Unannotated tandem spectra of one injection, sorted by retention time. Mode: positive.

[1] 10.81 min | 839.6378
tall (above 50% of base peak): 431.3123. medium (15-50%): 432.3144. short (below 15%): 157.1215	409.3228	410.3307	433.3168	577.5297	839.6353.

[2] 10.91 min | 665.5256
tall (above 50% of base peak): 524.5051. medium (15-50%): 525.5090	665.5299. short (below 15%): 113.9287	115.9610	147.1220	155.0167	220.2100	233.1331	251.2638	252.2690	283.2945	293.1469	299.8515	312.2865	313.3003	353.2706	356.2600	393.3323	398.9084	399.7779	435.2718	473.2654	486.4529	488.5013	506.4823	522.4818	523.2246	526.5143	534.4631	536.5070	607.3785	608.4282	654.8907	662.3897.

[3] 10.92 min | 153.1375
tall (above 50% of base peak): 153.1385. short (below 15%): 125.9556.

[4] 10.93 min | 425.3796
tall (above 50% of base peak): 425.3741. medium (15-50%): 149.1314	151.0768	166.1688	234.8757	343.3017. short (below 15%): 105.0680	109.0996	121.0969	131.0868	133.1004	137.1293	151.1439	161.1279	163.1498	166.0860	175.1449	177.1240	177.1599	178.1279	188.1560	191.1821	199.1495	207.1044	207.1722	243.2895	258.0946	325.2481	339.2806	371.1591	396.0770	397.3885	407.3794	408.3139	422.3850	423.3692.

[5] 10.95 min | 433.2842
tall (above 50% of base peak): 433.2857. short (below 15%): 171.1003	175.1191	186.0901	187.0978	188.1046	200.1103	201.1148	202.1219	203.1159	214.1221	215.1266	216.1369	217.1410	231.1486	258.1981	289.1407	303.1493	331.1553	333.1612	349.1915	361.1864	372.1997	375.2061	376.2068	377.2209	378.2207	387.2290	393.2363	401.2350	403.2329	416.2600	417.2587	418.2613	419.2667	431.3232.

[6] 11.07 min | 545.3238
tall (above 50% of base peak): 545.3225. medium (15-50%): 137.0602	417.3760. short (below 15%): 125.1302	165.0919	175.0927	198.0871	205.0833	218.9518	227.1024	245.2207	255.1685	258.0768	264.1254	264.2710	272.1312	313.2105	347.2368	349.1340	364.2877	375.2590	387.1602	415.1786	419.3888	421.0278	429.3716	431.0868	459.4502	476.2522	486.4107	487.2822	508.3163	509.2334	543.3674	543.4028	543.4792.

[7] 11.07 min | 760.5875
tall (above 50% of base peak): 184.0735. medium (15-50%): 760.5833. short (below 15%): 86.0953	95.0826	123.1162	185.0729	241.1325	368.2642	391.8887	420.7712	448.4024	497.4832	587.3434	597.3947	623.5012	648.6414	757.3101	758.5609.

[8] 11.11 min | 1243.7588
tall (above 50% of base peak): 366.1387. medium (15-50%): 186.0754	204.0854. short (below 15%): 126.0535	138.0536	264.2643	367.1434	368.1469	536.5052	1243.7539.

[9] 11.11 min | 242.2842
tall (above 50% of base peak): 242.2844. short (below 15%): 241.1164	241.1560	241.2317.

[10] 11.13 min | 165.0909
tall (above 50% of base peak): 165.0907. medium (15-50%): 109.1015	120.0820	124.0853. short (below 15%): 137.0940	138.1002	142.9676	147.1177.

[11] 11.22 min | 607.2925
tall (above 50% of base peak): 607.2910. short (below 15%): 87.0444	117.0895	138.0968	168.0656	177.0527	177.1258	261.1717	271.8226	291.2263	297.1581	345.1773	392.2538	431.2025	433.2375	446.2077	457.1454	461.2393	462.2324	465.2190	473.2342	496.2989	505.2241	519.2702	547.2665	548.2810	575.2623	579.3058	588.3818	589.4163	604.3921	604.4165	604.4791	605.3239	605.3909	605.4634.

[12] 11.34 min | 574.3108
tall (above 50% of base peak): 543.2608	565.3936	565.9094	574.3166. medium (15-50%): 102.0212	116.0181	133.0794	135.1069	139.1545	166.0892	177.1106	201.0891	205.1607	242.9820	243.1160	260.2091	275.1149	291.1086	299.0590	305.0857	320.1814	321.2281	329.7104	337.2117	361.1089	361.1422	363.1348	397.2495	417.1917	545.2927	563.4174	566.3973	571.4141	571.4799	571.9192	572.3820.

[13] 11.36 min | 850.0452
tall (above 50% of base peak): 807.9988. medium (15-50%): 675.9694	850.0564. short (below 15%): 85.1031	87.0437	147.1175	184.0590	188.1153	210.9196	221.1535	245.0042	254.9749	341.2222	431.7749	431.8348	448.2602	458.3333	471.2347	477.3887	513.3748	517.2735	543.9535	561.9847	658.3645	662.0124	668.5698	693.9666	721.3173	728.5111	751.4176	761.6129	808.9691	809.0211	834.8165	846.2102	846.5747.

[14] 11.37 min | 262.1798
tall (above 50% of base peak): 262.1770. short (below 15%): 188.1094	204.1142.

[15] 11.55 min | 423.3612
tall (above 50% of base peak): 423.3644. medium (15-50%): 95.0857	97.1016	109.1026	121.1040	147.1154	163.1477	165.0880	215.1775	229.1941	237.1194	259.2159	269.2221. short (below 15%): 111.1158	121.0660	139.1530	149.0978	153.1244	159.1127	165.1298	171.1198	175.1469	177.1575	187.1483	197.0235	203.0422	203.1805	231.2120	232.1424	241.1975	247.2368	257.1532	258.1516	270.2227	311.2736	323.2815.

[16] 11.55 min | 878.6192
tall (above 50% of base peak): 536.5028	554.5154. medium (15-50%): 537.5054	555.5176	556.5176. short (below 15%): 256.0627	264.2666	272.1860	272.2173	272.2538	282.2639	282.2925	283.2836	299.2461	300.2976	312.2651	380.2788	407.2015	411.1739	434.2277	454.2568	490.7571	511.2893	519.5071	535.2686	538.5156	539.5341	554.3907	565.3132	594.2735	595.2897	716.5608	834.4613	860.6058	875.5859	878.6243.

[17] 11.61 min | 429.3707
tall (above 50% of base peak): 427.3538	429.3737. medium (15-50%): 159.1191	194.9939	197.0114	213.0076	229.1617	411.3576	412.3638	427.2500	427.2946. short (below 15%): 97.0616	119.0850	139.1497	149.0967	164.9863	165.1211	171.0639	175.1122	178.1328	183.0385	198.9938	199.1089	201.1223	210.9907	214.9695	215.9832	243.0247	243.1886	253.2018	267.0727	279.0918	286.2188	287.2621	309.2913	426.9267.

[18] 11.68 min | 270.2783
tall (above 50% of base peak): 270.2802. short (below 15%): 85.0951	123.0820	123.1132	124.1179	171.0310	189.9809	191.0154	226.1561	226.2609	243.2290	255.0843	260.2528	261.2455.

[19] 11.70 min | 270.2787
tall (above 50% of base peak): 270.2799. short (below 15%): 81.0682	83.0108	166.9868	172.9764	175.1349	184.0287	188.1727	191.9984	195.1744	197.9637	209.1863	223.2014	243.2294	261.2465	268.2217.

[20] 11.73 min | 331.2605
tall (above 50% of base peak): 331.2641. short (below 15%): 125.0691	140.9731	148.0188	160.9890	166.0952	197.0744	201.0749	206.0613	208.0502	218.8983	219.9039	220.8449	239.8893	245.8719	283.1532	308.9066	313.1557	317.2098	329.1610.

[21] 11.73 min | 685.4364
tall (above 50% of base peak): 685.4326. short (below 15%): 87.0425	110.0606	144.0610	150.1468	155.0959	165.0928	168.0675	177.1715	184.0742	197.1105	205.0029	216.0617	232.2147	235.0954	265.0274	267.1201	267.1860	282.2771	315.0885	323.1493	349.1360	414.3400	415.0511	432.2927	479.4221	487.3368	535.3206	545.4633	556.4401	598.3560	665.4657	682.4434	682.6252	683.4984	683.8290.

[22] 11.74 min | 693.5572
tall (above 50% of base peak): 552.5356. medium (15-50%): 553.5385	693.5570. short (below 15%): 78.1116	175.1432	208.1413	266.2838	279.1976	282.2802	308.2910	309.3037	326.2729	326.3029	327.3003	405.2676	534.5247	554.5410	690.5137	691.4560.

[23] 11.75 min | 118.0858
tall (above 50% of base peak): 118.0859. short (below 15%): 116.9706	117.9627	118.0478	118.0627.

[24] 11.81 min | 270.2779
tall (above 50% of base peak): 270.2805. short (below 15%): 97.9915	158.1029	175.9863	243.2326.

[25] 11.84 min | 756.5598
tall (above 50% of base peak): 756.5601. medium (15-50%): 184.0727. short (below 15%): 81.0693	83.0836	117.0909	124.9966	133.0846	185.0740	219.0918	227.1756	236.0232	247.8286	255.2040	297.2442	337.2752	339.0485	339.2906	366.2975	387.2206	405.2797	486.3081	492.4879	497.3309	499.1930	502.3283	504.3327	510.8319	511.1318	512.3272	576.5093	654.3907	671.9749	684.8388	753.5285	753.5959	754.5463.

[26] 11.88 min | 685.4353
tall (above 50% of base peak): 685.4388. short (below 15%): 87.0349	109.0986	117.0775	126.1382	151.1468	184.0715	197.0789	203.1825	215.1423	218.0477	220.2038	221.0657	228.0715	239.0807	261.1718	267.2290	293.1705	293.2207	306.2383	355.0906	383.3374	436.2553	445.3232	452.3453	457.3652	485.3384	550.5308	559.2067	661.4413	665.4607	666.2850	666.4934	683.3236	683.4621	683.7849.

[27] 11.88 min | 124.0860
tall (above 50% of base peak): 124.0860. short (below 15%): 123.0899	123.9609	124.0394.

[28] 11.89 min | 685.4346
tall (above 50% of base peak): 685.4325. short (below 15%): 83.0872	119.0839	136.0825	142.0789	173.0985	181.0830	184.0755	186.0020	196.1211	200.1511	236.1382	255.2109	271.0931	279.8983	281.1025	295.0768	300.1033	300.2610	307.1133	309.1317	379.2137	382.1846	405.1346	477.4141	486.4955	487.1322	545.4431	550.5119	568.1108	579.4254	609.3934	618.3710	630.5110	665.4669	682.6392.

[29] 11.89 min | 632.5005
tall (above 50% of base peak): 632.5010. medium (15-50%): 495.4415	616.4705. short (below 15%): 123.1167	149.1362	174.0890	188.1074	191.1111	202.1242	211.1973	267.2322	281.1060	284.2591	285.2402	299.2604	306.1408	317.0709	320.1658	322.1352	324.1638	338.1787	348.2660	349.1759	349.2524	350.1740	354.2026	366.2136	569.7606	587.4615	589.4490	615.4766	617.4677	618.4798	629.3753	629.4626	629.6480.

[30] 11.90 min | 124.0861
tall (above 50% of base peak): 124.0866. medium (15-50%): 123.9642. short (below 15%): 124.1162.

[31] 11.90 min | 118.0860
tall (above 50% of base peak): 118.0865. short (below 15%): 76.9355.

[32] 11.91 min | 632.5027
tall (above 50% of base peak): 495.4418	632.5000. medium (15-50%): 202.1227	616.4702. short (below 15%): 137.1291	151.0706	174.0894	187.1052	211.2004	212.2072	306.1560	307.1581	310.1469	322.1398	324.1566	325.1213	333.1649	336.1570	338.1730	339.1709	343.8008	348.2615	349.1698	350.1736	366.1976	496.4370	525.4766	614.4744	615.2516	615.4910	616.3394	617.4710	617.4983	618.4704	629.4657	630.4683.

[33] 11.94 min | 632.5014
tall (above 50% of base peak): 495.4407	632.5054. medium (15-50%): 616.4739. short (below 15%): 81.0297	87.0451	123.0782	151.0739	177.0507	187.1434	202.1208	203.1377	211.2027	212.2080	229.2251	254.2477	259.1715	264.0979	285.2421	306.1164	321.1724	322.1424	323.1466	338.1764	339.1796	341.1894	350.1726	351.1816	365.2063	366.2115	367.2141	496.4412	523.4407	617.4802	618.4730	629.4469	630.4833.

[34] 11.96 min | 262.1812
tall (above 50% of base peak): 262.1813. short (below 15%): 119.0857	160.9159	162.9050	189.0924	204.1353	207.1290	216.9286	220.1413	254.8861.

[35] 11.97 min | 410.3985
tall (above 50% of base peak): 410.3994. short (below 15%): 85.1037	87.0390	106.0667	109.0998	113.1371	123.0812	124.9967	132.9920	149.1304	159.1166	163.1489	169.9555	177.1251	183.0432	191.1036	196.8999	205.1930	217.1890	219.0310	247.2451	257.2213	265.0892	274.0842	317.0573	320.2003	321.1559	335.2528	351.1819	354.0746	364.2076	378.7830	395.3247	408.2721.

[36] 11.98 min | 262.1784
tall (above 50% of base peak): 262.1820. short (below 15%): 147.0757	155.9730	161.0949	173.0254	205.1677	237.8894	239.2296	240.8709	245.1550	245.8807.

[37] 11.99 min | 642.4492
tall (above 50% of base peak): 624.4421	642.4508. medium (15-50%): 348.1530	349.1660	366.2069	404.2267	472.2829	473.2812	609.4111	625.4434	626.4104	640.4063	640.6288	640.9141. short (below 15%): 115.0726	216.1322	217.1436	282.2810	335.1530	336.1477	337.1687	350.1721	351.1803	352.1938	362.1711	364.1923	365.1995	406.2336	470.3033	540.3488	604.5939	608.4084	622.6038	623.6163	627.4228	628.4211.

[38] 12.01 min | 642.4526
tall (above 50% of base peak): 472.2857	624.4412	642.4506. medium (15-50%): 336.1587	347.2526	349.1686	350.1716	404.2192	405.2216	473.2852	625.4484	626.4241	640.6229. short (below 15%): 264.2722	300.2869	306.1526	308.1313	310.1443	321.2408	325.2755	337.1573	349.1321	351.1761	362.1685	363.1764	364.1922	365.1945	366.2074	367.2078	376.1872	390.2076	540.3439	609.4126	610.4094	622.6124	640.4136.

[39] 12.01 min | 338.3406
tall (above 50% of base peak): 338.3428. medium (15-50%): 83.0839	111.1155	135.1219	149.1304	161.1001	163.1453	321.3152. short (below 15%): 81.0677	84.0904	97.1043	106.0662	125.1332	128.1033	138.0478	165.0893	181.0839	215.1629	221.1089	226.2148	254.2447	257.0810	259.8688	273.8742	282.2715	284.2920	285.2549	294.9975	298.3042	303.2813	319.1980	323.1581.

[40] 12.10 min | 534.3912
tall (above 50% of base peak): 534.3939. medium (15-50%): 294.1156	308.1274. short (below 15%): 99.0824	133.1015	186.1369	205.0394	228.8008	245.1519	249.1434	258.1446	267.1233	277.1098	280.0986	293.1051	295.1142	313.2357	322.0919	322.1382	334.1683	350.1624	354.3810	364.1947	365.1971	378.2108	379.2023	381.2631	392.2104	404.8195	406.2375	434.2670	448.2906	502.3616	518.3503	519.3629	531.3829.

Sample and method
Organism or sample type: Mus musculus
MS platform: maXis
Study: CalTech murine model autism study
Tags: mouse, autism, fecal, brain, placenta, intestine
